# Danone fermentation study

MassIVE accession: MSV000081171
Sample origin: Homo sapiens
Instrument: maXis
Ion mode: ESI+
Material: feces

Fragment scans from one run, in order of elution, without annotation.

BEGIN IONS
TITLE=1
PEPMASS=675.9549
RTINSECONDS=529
101.0965 42
337.1025 421
338.1067 95
365.1347 999
366.1389 153
417.2362 43
537.4910 45
672.9721 90
673.4768 163
673.9669 44
674.4380 42
675.9557 343
END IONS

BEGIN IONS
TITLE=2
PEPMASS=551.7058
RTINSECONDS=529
81.0294 105
99.0784 61
175.0979 46
176.1414 48
195.1223 54
215.1399 65
233.1708 45
244.1670 64
246.0433 48
247.8281 100
268.9744 45
282.2840 78
297.1893 46
298.3441 89
299.3588 56
313.1973 49
337.0988 48
387.2340 46
505.3217 66
536.4343 59
549.4240 115
551.7042 999
END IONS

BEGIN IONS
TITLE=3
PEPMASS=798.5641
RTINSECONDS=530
87.0429 362
99.0789 274
108.0856 381
115.0742 298
117.0906 999
175.1316 937
233.1750 373
291.2159 204
389.2505 188
445.2783 291
505.3281 256
563.3708 383
621.4196 252
677.4403 223
679.4567 309
745.1936 200
749.0211 199
777.5351 513
794.5095 265
794.5547 202
795.5396 543
798.5562 449
END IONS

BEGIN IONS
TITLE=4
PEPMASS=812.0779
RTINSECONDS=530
99.0792 397
115.0747 354
117.0909 820
157.1220 323
175.1323 714
186.1228 327
233.1761 433
273.1856 415
302.2056 290
337.1037 999
360.2500 359
389.2502 860
447.2924 571
505.3334 605
563.3726 796
621.4228 838
622.4197 331
679.4606 692
680.4642 294
737.4997 518
795.5432 388
812.0816 724
END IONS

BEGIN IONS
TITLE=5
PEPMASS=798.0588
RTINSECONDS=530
87.0436 811
99.0822 317
108.0860 361
115.0743 506
117.0904 917
137.1044 216
157.1190 225
175.1325 969
204.1549 204
233.1768 544
262.1955 199
273.2009 190
291.2142 314
313.1983 192
621.4233 199
737.4917 345
777.5350 591
778.0380 722
794.5540 246
795.5410 821
796.5454 218
798.0605 999
END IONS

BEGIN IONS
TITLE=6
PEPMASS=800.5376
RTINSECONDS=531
87.0421 52
99.0801 54
115.0751 57
117.0897 145
175.1318 164
185.1170 51
215.1470 63
233.1755 67
273.1852 100
389.2529 63
447.2954 70
505.3363 94
563.3785 94
621.4147 68
679.4654 71
737.4994 76
748.5298 52
795.5383 59
797.5577 68
798.0634 244
798.5635 207
800.5377 999
END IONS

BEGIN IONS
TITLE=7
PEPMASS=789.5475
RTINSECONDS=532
87.0438 100
99.0797 51
101.0966 41
117.0899 91
175.1331 86
233.1746 109
762.5142 49
763.0101 83
785.5142 576
786.0167 999
786.5284 396
786.6160 108
787.0251 260
787.5308 135
787.6091 48
END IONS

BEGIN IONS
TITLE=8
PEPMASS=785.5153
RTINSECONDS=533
81.0315 23
87.0440 151
117.0902 52
157.1208 30
184.0752 22
200.1217 17
203.1295 32
229.1414 46
258.1659 26
287.1820 30
287.6832 18
316.2070 22
365.1329 28
445.2327 46
533.3214 18
762.5161 57
763.0135 44
781.5784 18
782.0684 32
783.0389 312
783.5392 315
785.5173 999
END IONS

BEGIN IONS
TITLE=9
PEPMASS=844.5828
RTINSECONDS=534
115.0741 14
117.0905 46
175.1298 31
186.1228 24
233.1735 19
331.2088 15
365.1343 20
389.2495 36
447.2943 22
505.3320 18
563.3840 15
621.4194 30
679.4694 24
737.5054 19
795.5491 22
833.5922 21
834.0852 15
841.2479 19
841.5775 24
842.1064 150
842.6065 147
844.5823 999
END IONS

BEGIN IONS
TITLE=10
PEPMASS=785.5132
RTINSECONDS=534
87.0439 151
101.0937 24
117.0894 18
145.0843 22
184.0689 25
200.1208 31
203.1263 40
229.1417 32
287.1798 20
287.6873 14
316.7055 16
417.2477 27
445.2325 17
762.5056 31
763.0257 28
763.5148 27
781.5602 24
782.5712 16
783.0395 217
783.5370 275
783.6498 20
785.5153 999
END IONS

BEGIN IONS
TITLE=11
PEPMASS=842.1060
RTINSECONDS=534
87.0433 112
117.0899 300
175.1311 279
233.1723 72
244.1629 155
273.1870 104
331.2216 73
365.1387 82
389.2506 87
447.2983 136
505.3354 92
563.3762 176
621.4184 115
679.4545 141
737.5062 121
795.5417 106
833.5914 94
834.1050 106
839.6179 156
840.1321 113
840.5996 103
842.1061 999
END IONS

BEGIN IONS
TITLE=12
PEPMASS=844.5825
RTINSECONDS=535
99.0796 15
101.0953 12
115.0746 10
117.0908 36
175.1323 16
186.1241 13
233.1738 18
273.1873 15
389.2504 16
447.2917 17
505.3379 20
563.3743 24
621.4310 17
679.4568 14
737.5043 11
738.5067 10
795.5380 10
841.2300 15
841.5775 22
842.1065 162
842.6075 165
844.5831 999
END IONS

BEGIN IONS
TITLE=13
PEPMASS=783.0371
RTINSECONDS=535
81.0314 139
87.0430 848
88.0476 137
101.0694 81
117.0902 73
203.1327 141
261.1636 96
287.1832 70
417.2524 85
475.2972 83
613.4857 73
733.5064 77
734.4919 81
762.5068 238
763.0214 153
763.5217 126
779.4268 72
779.5422 167
780.5574 218
780.6317 81
781.0566 152
783.0377 999
END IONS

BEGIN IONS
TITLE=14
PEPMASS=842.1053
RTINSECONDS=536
87.0430 80
99.0801 86
117.0893 207
175.1320 209
233.1773 74
302.2063 117
331.2223 81
389.2559 115
445.2778 89
447.2940 138
505.3355 177
563.3777 173
564.3881 75
621.4173 192
622.4208 89
679.4616 202
680.4593 72
737.5007 142
795.5410 127
839.6286 83
840.1245 120
842.1052 999
END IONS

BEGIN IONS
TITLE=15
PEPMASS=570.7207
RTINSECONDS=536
81.0314 35
117.0912 30
157.1263 46
195.0940 29
247.1346 27
273.1931 28
282.2757 28
283.2873 47
287.1959 33
302.2056 36
302.7100 47
312.3202 28
317.1660 32
328.3411 27
389.2498 46
447.2968 42
467.3178 34
492.0453 26
545.3694 36
567.4482 33
568.4017 32
570.7189 999
END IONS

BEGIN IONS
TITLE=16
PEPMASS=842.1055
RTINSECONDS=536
99.0802 73
117.0907 196
175.1333 190
186.1239 82
215.1454 87
273.1862 74
313.1984 66
389.2544 134
447.2912 252
505.3362 195
563.3750 168
621.4173 258
622.4262 68
679.4594 221
680.4583 75
737.5029 193
795.5446 124
796.5436 73
834.0889 97
839.6301 114
840.1263 139
842.1045 999
END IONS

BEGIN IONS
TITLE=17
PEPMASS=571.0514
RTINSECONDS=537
81.0313 56
117.0901 51
177.1197 32
186.1213 73
215.1496 30
233.1740 29
244.1667 30
247.8325 42
302.2061 57
311.3113 58
337.1036 42
351.2256 39
365.1295 31
447.2962 88
467.3143 34
552.8494 29
563.3708 38
568.5657 36
569.3237 50
569.3856 34
569.4465 47
571.0540 999
END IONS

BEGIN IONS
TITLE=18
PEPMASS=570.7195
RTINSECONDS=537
81.0307 45
87.0444 29
99.0791 34
115.0769 29
117.0908 47
157.1227 30
186.1249 36
247.8241 31
283.2821 47
310.3042 27
311.3145 27
387.2325 40
389.2490 55
438.7912 27
447.2959 36
496.3308 26
505.3418 46
506.3419 30
563.3722 52
564.3739 25
567.5715 57
570.7200 999
END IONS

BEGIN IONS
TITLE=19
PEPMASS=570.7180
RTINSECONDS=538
81.0320 40
117.0874 40
186.1234 71
215.1426 38
244.1684 24
247.8301 24
267.1839 30
273.1874 32
283.2823 27
284.2828 50
310.3127 29
311.3118 73
312.3141 37
331.2054 24
371.2450 32
380.2540 25
438.2884 26
447.2917 37
563.3740 38
567.5720 69
568.5726 25
570.7209 999
END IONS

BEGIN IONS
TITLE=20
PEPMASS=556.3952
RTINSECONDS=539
81.0319 409
99.0820 275
108.0863 821
117.0904 999
137.1068 482
163.1095 155
166.1277 353
175.1321 660
186.1288 242
195.1509 178
196.1393 427
233.1742 295
257.1848 158
302.2124 175
313.2103 181
331.2079 202
389.2516 161
497.2796 161
505.3331 289
554.3576 245
554.4192 164
554.4389 169
END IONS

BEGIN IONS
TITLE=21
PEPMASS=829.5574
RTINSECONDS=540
99.0802 311
101.0951 215
115.0749 236
117.0902 553
175.1330 403
186.1247 432
215.1460 420
233.1747 265
244.1636 274
273.1866 211
302.2092 249
389.2518 208
447.2956 286
505.3345 401
563.3818 347
621.4180 340
679.4613 288
737.5031 218
795.5475 189
827.0815 255
827.5882 269
829.5586 999
END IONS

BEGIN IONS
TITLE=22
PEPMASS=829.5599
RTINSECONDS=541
99.0792 180
115.0748 252
117.0902 445
157.1213 172
175.1327 296
186.1233 277
215.1420 253
233.1738 208
244.1659 247
273.1862 312
302.2077 220
389.2522 270
447.2924 258
505.3362 262
563.3781 235
621.4185 296
679.4592 219
737.5007 163
795.5430 193
827.0826 251
827.5767 200
829.5602 999
END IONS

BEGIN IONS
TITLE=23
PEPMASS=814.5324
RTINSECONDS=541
81.0294 39
87.0432 264
99.0791 33
115.0715 38
117.0904 39
175.1316 56
200.1205 24
203.1287 46
233.1753 26
258.1622 28
261.1714 29
287.1869 33
316.2085 60
341.1987 25
475.2869 30
762.5180 25
791.5256 68
792.0200 48
792.5318 47
812.0576 327
812.5608 279
814.5383 999
END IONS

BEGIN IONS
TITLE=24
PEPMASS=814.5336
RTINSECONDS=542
87.0440 224
99.0790 30
101.0975 26
117.0907 40
175.1332 38
200.1207 44
203.1290 25
229.1502 33
233.1767 43
258.1690 29
365.1436 29
417.2539 30
447.2962 24
475.2840 47
505.3380 34
533.3339 23
573.3627 22
791.5316 50
792.0352 79
812.0571 289
812.5609 253
814.5357 999
END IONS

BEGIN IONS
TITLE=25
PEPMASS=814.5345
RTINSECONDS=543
81.0301 37
87.0435 148
99.0787 42
115.0748 23
117.0899 37
175.1352 27
200.1198 47
203.1289 35
229.1428 29
233.1752 30
261.1712 19
287.1878 36
287.6838 25
533.3370 19
791.5319 65
792.0376 39
792.5339 35
810.5897 35
812.0583 370
812.4665 22
812.5604 362
814.5368 999
END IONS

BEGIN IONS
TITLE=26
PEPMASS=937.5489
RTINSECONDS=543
164.1216 38
175.1382 46
250.1141 35
269.1341 34
293.1686 32
307.2619 51
337.1059 91
649.2825 35
678.2854 41
767.4291 31
779.4220 54
834.5727 36
879.4619 48
881.4911 94
882.4857 34
933.6927 45
933.7366 42
935.3622 41
935.5338 388
935.6430 37
935.7100 44
937.5503 999
END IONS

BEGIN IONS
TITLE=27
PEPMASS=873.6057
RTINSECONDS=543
87.0439 49
99.0789 43
117.0890 48
131.0356 31
175.1308 49
233.1715 32
389.2471 32
505.3378 36
533.2609 54
593.2769 100
594.2722 45
622.4102 30
679.4700 39
822.5687 35
863.6154 34
869.6918 63
870.1217 27
870.6111 80
871.1269 141
871.5743 146
871.6244 178
873.6051 999
END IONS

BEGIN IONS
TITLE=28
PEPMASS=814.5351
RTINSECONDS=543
87.0428 164
115.0741 27
117.0900 38
175.1308 24
229.1432 24
233.1720 36
258.1611 20
261.1645 18
287.1838 25
337.1047 23
417.2379 21
505.3376 20
762.5202 19
791.5303 72
792.0317 31
792.5255 21
810.5970 24
811.5227 20
811.6130 31
812.0581 336
812.5604 362
814.5370 999
END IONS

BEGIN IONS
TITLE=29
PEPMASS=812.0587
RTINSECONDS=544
81.0321 77
87.0438 999
99.0795 78
117.0920 113
145.0871 73
175.1325 84
203.1270 155
233.1735 167
337.1085 79
371.2404 87
417.2451 92
496.3309 77
763.0199 135
768.5460 86
791.5345 280
792.0347 179
792.5332 161
808.5782 76
809.5735 312
809.6542 95
810.0870 132
812.0561 956
END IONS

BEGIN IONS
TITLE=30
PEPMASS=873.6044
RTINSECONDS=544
117.0908 71
157.1300 15
175.1324 32
186.1243 17
207.1183 16
233.1690 24
291.2178 15
447.2971 36
505.3289 29
563.3893 20
592.2672 33
593.2825 30
594.2752 32
679.4791 15
795.5465 32
869.6308 19
870.1325 21
870.5810 23
870.6335 22
871.1257 195
871.6224 158
873.6047 999
END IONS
